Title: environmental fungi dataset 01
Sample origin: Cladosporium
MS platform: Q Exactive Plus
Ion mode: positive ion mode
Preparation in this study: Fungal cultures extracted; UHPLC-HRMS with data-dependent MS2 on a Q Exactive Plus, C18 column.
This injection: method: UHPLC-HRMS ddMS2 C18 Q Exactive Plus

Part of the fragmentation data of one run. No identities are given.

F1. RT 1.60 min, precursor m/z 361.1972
307.1653	100
325.1760	91
361.1975	88
200.1283	72
343.1867	36
164.1072	23
218.1384	20
86.0972	18
70.0658	17
116.0711	13
98.0971	12
69.0707	11
210.1129	10
81.0341	9
114.0555	8
96.0452	7
194.0818	5
182.1185	5
128.1073	5
229.1560	4
307.2000	4
84.0815	4

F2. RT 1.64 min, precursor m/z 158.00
125.0029	100
97.0082	50
106.9925	28
78.9977	15
139.0184	5

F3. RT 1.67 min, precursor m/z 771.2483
771.2480	100
70.0660	19
65.9962	11
201.0329	8
183.0221	8
398.0881	5
199.0165	4
455.1115	4
599.1642	3
112.0759	3
581.1509	3
131.9740	3
370.0925	2
392.9349	2
667.2361	2
278.0268	2
202.0400	2
243.0068	2
356.7871	2
526.3102	2
257.7968	2
333.0100	2

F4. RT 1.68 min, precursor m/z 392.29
149.0235	100
150.0268	42
356.1892	35
308.1684	24
374.2005	22
71.0863	19
231.1421	12
57.0707	11
167.0337	11
70.0658	7
230.1390	7
168.0374	6
116.0710	6
86.0972	5

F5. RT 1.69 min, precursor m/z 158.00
125.0027	100
97.0081	50
106.9924	28
78.9977	15
139.0182	4

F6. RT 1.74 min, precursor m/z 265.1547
72.0815	100
166.0862	16
120.0809	11
55.0551	8
265.1545	8

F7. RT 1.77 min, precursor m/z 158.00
125.0027	100
97.0081	49
106.9923	28
78.9977	15
139.0179	4

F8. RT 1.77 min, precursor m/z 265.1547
72.0815	100
120.0810	17
166.0863	15
55.0551	8
265.1548	8

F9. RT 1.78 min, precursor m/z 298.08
267.9994	100
284.0308	73
91.0579	52
282.0510	41
73.0476	30
226.0429	28
266.9985	17
92.0574	11
286.0093	11
70.0657	9
225.0428	9
298.0835	8
228.0225	8
74.0470	7
269.9786	4
283.0305	4
224.0285	4
227.0214	4
266.0204	3

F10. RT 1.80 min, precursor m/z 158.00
125.0027	100
97.0081	48
106.9923	29
78.9976	14
139.0183	5

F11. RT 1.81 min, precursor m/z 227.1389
86.0970	100
227.1390	97
181.1335	54
68.0502	22
114.0553	13
153.1385	10
96.0448	6
70.0659	6
69.0706	5
84.0452	5
69.0342	4
65.9274	4
86.0606	4
209.1285	3

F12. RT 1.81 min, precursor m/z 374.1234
124.0395	100
91.0547	56
251.0916	11
374.1241	9
97.0288	9
115.0393	5
137.0598	5
70.0659	4
86.0970	3
